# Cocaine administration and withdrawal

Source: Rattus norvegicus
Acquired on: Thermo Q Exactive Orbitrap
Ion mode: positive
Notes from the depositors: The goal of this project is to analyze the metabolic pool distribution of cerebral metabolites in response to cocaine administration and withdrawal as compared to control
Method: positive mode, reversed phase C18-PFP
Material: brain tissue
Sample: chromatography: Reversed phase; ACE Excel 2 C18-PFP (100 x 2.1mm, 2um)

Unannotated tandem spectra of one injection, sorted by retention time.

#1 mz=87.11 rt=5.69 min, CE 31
55.13	100
57.17	9
69.09	75

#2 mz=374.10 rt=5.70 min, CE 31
265.26	10
285.10	10
313.05	30
327.17	20
331.15	15
341.16	100
343.06	31
344.12	11
345.02	18
346.95	14
355.18	48
356.14	20
357.23	18
358.68	13

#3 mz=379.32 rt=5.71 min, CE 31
144.43	3
145.04	13
216.14	7
216.86	6
288.94	18
289.99	5
319.44	2
343.24	3
346.39	12
347.34	9
360.97	100
362.14	9

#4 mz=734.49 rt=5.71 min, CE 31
471.23	34
602.81	31
661.41	26
673.63	53
675.42	61
687.79	32
688.69	40
690.46	42
700.92	49
701.80	100
702.76	50
715.76	98
716.59	65
717.47	44

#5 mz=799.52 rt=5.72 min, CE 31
519.30	4
617.49	8
694.51	4
702.67	5
722.05	6
737.61	23
738.55	70
739.53	17
741.25	35
767.01	10
767.71	4
779.49	4
780.76	18
781.56	100

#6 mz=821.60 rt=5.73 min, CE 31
638.62	4
762.51	100
763.56	2

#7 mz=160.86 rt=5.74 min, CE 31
117.13	2
118.03	3
128.10	5
129.10	100
132.13	2
133.20	2
142.11	3
143.06	11
144.10	2

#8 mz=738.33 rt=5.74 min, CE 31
288.53	34
289.13	80
360.81	38
432.31	22
432.96	44
504.90	36
576.44	7
577.12	16
595.45	13
648.55	7
649.23	13
719.28	6
720.20	11
721.13	100

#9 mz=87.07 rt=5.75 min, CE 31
55.07	100
57.18	8
69.08	72
87.16	3

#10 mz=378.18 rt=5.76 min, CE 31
223.09	53
224.83	32
289.25	30
294.29	33
317.39	30
319.28	19
335.30	24
345.06	48
346.22	58
347.26	44
349.26	43
359.30	23
360.39	41
361.16	100

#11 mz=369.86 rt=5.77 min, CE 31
144.97	9
180.93	100
189.05	9
215.82	5
216.76	48
224.47	5
225.09	10
305.34	7
311.09	11
337.24	13
339.12	14
340.02	7
351.20	10
352.41	7

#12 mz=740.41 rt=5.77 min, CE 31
288.90	81
290.06	16
360.79	30
361.98	9
432.77	41
433.93	12
504.91	32
506.00	10
576.90	20
578.04	9
649.33	9
720.51	22
721.22	100
722.12	44

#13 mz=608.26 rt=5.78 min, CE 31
533.71	3
547.44	4
551.24	5
559.50	10
562.39	2
574.35	7
575.42	7
576.35	5
577.29	3
578.87	3
588.85	6
589.51	11
590.32	30
591.23	100

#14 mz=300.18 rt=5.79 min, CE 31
283.09	100

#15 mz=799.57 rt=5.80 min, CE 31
407.15	16
520.42	20
521.50	11
537.98	12
682.48	29
683.54	15
687.53	65
688.43	21
691.99	8
699.80	9
733.21	100
734.19	29
780.23	26
781.51	67

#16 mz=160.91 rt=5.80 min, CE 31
117.07	2
128.13	6
129.01	100
133.14	2
142.15	2
143.04	7
144.14	2

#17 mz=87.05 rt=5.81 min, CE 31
55.11	100
57.13	8
69.17	96

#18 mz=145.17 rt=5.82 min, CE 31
85.08	100
86.16	6
103.17	5
127.04	44

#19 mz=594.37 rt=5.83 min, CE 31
216.28	8
217.00	5
288.33	10
289.04	50
309.42	5
360.09	3
360.99	19
432.84	18
504.97	12
535.51	4
561.37	8
562.39	8
575.65	6
577.00	100

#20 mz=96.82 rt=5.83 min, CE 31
54.85	100
67.04	10
67.92	11
69.11	16

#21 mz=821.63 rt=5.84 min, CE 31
638.62	4
762.47	100
763.48	7

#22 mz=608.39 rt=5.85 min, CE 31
295.15	4
533.10	4
547.26	3
549.40	4
551.13	5
558.23	5
559.41	5
571.65	3
575.33	16
576.38	5
577.39	6
589.18	14
590.22	100
591.23	28

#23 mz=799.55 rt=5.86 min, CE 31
485.48	3
551.40	3
687.56	5
722.56	7
725.77	3
733.45	7
737.87	3
738.58	8
739.75	4
749.49	3
777.34	3
780.36	5
781.55	100
799.54	2

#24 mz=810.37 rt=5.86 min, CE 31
288.26	17
289.04	100
360.20	13
360.90	36
432.22	14
432.96	37
504.09	16
505.04	38
576.53	15
577.18	17
648.85	21
720.78	10
750.46	10
793.08	77

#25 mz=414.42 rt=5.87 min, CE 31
171.03	10
189.08	13
224.39	11
225.25	11
261.06	15
301.15	100
302.23	16
305.21	8
321.35	12
371.15	10
381.31	17
383.35	8
396.36	8
397.23	12

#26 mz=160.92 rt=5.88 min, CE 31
128.12	4
129.11	100
143.08	7

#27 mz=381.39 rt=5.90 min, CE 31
112.32	12
167.24	18
213.01	12
289.83	11
321.35	52
331.41	13
339.11	70
340.34	31
348.50	37
349.40	77
359.23	21
362.54	37
363.30	100
372.76	14

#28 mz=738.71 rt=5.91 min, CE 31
345.23	29
346.91	42
427.08	48
472.81	38
625.18	31
676.74	37
695.08	30
705.66	100
706.54	60
707.53	34
719.35	63
720.18	58
720.82	62
721.55	38

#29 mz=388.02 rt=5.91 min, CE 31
296.27	26
327.00	34
328.05	19
341.36	23
342.39	22
355.17	58
356.21	37
357.09	27
359.00	76
360.90	23
369.12	21
370.39	61
371.20	100
376.66	22

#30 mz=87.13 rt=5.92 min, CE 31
55.07	100
57.00	11
59.17	2
69.14	64

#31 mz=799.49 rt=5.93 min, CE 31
721.09	4
722.29	7
724.78	4
726.62	4
737.75	3
738.61	12
740.61	4
753.21	5
763.54	4
767.06	3
767.81	4
779.97	8
781.52	100
785.79	3

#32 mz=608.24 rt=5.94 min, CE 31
337.31	2
546.78	2
549.32	5
551.18	2
557.29	3
559.41	15
574.70	5
575.51	6
576.41	3
577.39	3
588.40	3
589.38	24
590.39	31
591.20	100

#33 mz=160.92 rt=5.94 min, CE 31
118.19	2
128.13	4
129.12	100
142.15	2
143.08	7

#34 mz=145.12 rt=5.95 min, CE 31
85.10	100
86.09	6
99.14	2
101.03	2
103.10	5
127.04	47

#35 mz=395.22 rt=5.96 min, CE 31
153.07	100
264.25	7
264.85	19

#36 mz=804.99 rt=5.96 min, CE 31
365.89	25
409.11	26
607.52	36
644.60	32
717.66	36
758.25	30
760.51	100
771.36	43
772.62	48
780.33	42
785.31	69
785.99	32
786.91	47
787.83	46

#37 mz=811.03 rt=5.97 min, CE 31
417.28	100
612.12	3
792.64	3

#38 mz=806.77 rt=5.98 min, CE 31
264.34	100
607.42	22
608.94	52
609.74	28
626.64	58
643.16	21
644.42	44
645.22	26
651.09	25
674.14	15
760.86	22
762.00	15
783.05	22
789.14	28

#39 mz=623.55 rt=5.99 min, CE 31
314.03	6
370.11	15
370.76	4
426.27	100
427.37	3
475.13	4
515.05	2
587.20	5

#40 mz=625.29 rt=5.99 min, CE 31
314.29	5
315.37	6
316.35	2
370.44	13
371.30	16
372.17	7
426.55	91
427.34	100
428.25	51
429.71	2
455.06	2
588.27	2
589.21	2

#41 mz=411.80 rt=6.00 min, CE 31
154.52	35
176.11	20
259.03	48
277.33	17
303.64	21
337.11	17
343.96	19
350.82	100
351.82	26
352.86	26
366.81	96
367.77	25
369.02	63
393.04	18

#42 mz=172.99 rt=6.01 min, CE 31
141.07	100

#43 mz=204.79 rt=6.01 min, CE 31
83.95	4
121.91	2
141.09	2
159.79	7
160.97	100
162.05	4
163.04	2
173.05	7
176.24	2
177.05	5
179.02	22
186.08	10
187.07	4

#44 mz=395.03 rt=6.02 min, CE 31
153.07	100
264.14	6
264.93	21

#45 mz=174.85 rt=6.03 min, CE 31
142.95	100

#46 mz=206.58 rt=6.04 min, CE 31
147.11	5
151.21	6
161.09	8
163.06	11
170.15	5
173.91	100
175.01	11
177.03	7
178.11	5
179.08	17
188.07	23
189.11	17
191.16	20
191.95	9

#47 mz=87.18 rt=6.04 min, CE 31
55.16	100
57.11	10
69.17	70

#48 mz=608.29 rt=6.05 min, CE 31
558.34	3
559.47	18
562.92	2
574.81	4
575.54	4
576.72	3
589.36	13
590.61	66
591.30	100

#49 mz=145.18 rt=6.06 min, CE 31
85.10	100
86.15	7
100.97	12
103.07	5
127.03	46

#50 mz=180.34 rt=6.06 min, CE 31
116.05	16
132.33	7
133.15	70
134.12	100
135.10	21
137.02	4
138.16	21
145.00	4
148.13	5
149.09	6
151.03	7
161.25	5
162.08	18
163.08	76

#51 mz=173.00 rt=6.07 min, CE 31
141.04	100

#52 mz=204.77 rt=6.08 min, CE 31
60.10	3
126.16	3
148.99	4
159.07	3
160.07	4
160.99	41
169.16	18
170.12	27
171.90	9
173.01	8
179.00	10
186.08	82
187.08	100
187.98	5

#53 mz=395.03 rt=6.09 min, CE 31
152.18	11
153.05	100
263.78	6
264.77	36
362.96	4
377.25	4

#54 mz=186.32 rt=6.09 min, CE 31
110.11	58
111.16	9
123.17	21
126.28	10
129.20	13
143.06	7
151.10	15
153.06	14
154.05	21
154.98	11
157.15	6
167.15	37
168.24	36
169.05	100

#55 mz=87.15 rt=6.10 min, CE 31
55.09	100
57.16	8
69.17	70

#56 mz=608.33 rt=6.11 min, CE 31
558.34	5
559.43	10
575.32	3
589.66	24
590.30	44
591.17	100

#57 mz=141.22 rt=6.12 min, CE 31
58.19	6
84.11	97
85.12	29
95.15	2
96.93	31
98.08	2
109.03	100
123.12	5
124.07	2
126.98	26
141.12	8

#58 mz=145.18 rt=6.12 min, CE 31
85.12	100
86.10	7
101.06	4
103.11	4
127.07	43

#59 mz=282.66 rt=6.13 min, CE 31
153.03	35
211.12	7
223.12	9
233.28	8
236.01	8
236.98	16
238.98	14
247.19	21
249.93	23
251.13	49
253.14	8
264.18	29
265.13	100
266.01	12

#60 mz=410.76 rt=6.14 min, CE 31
153.11	90
339.29	33
345.27	40
347.17	58
349.15	83
350.13	80
351.25	100
365.29	35
377.39	48
378.43	36
379.41	38
391.34	82
392.28	68
393.39	54
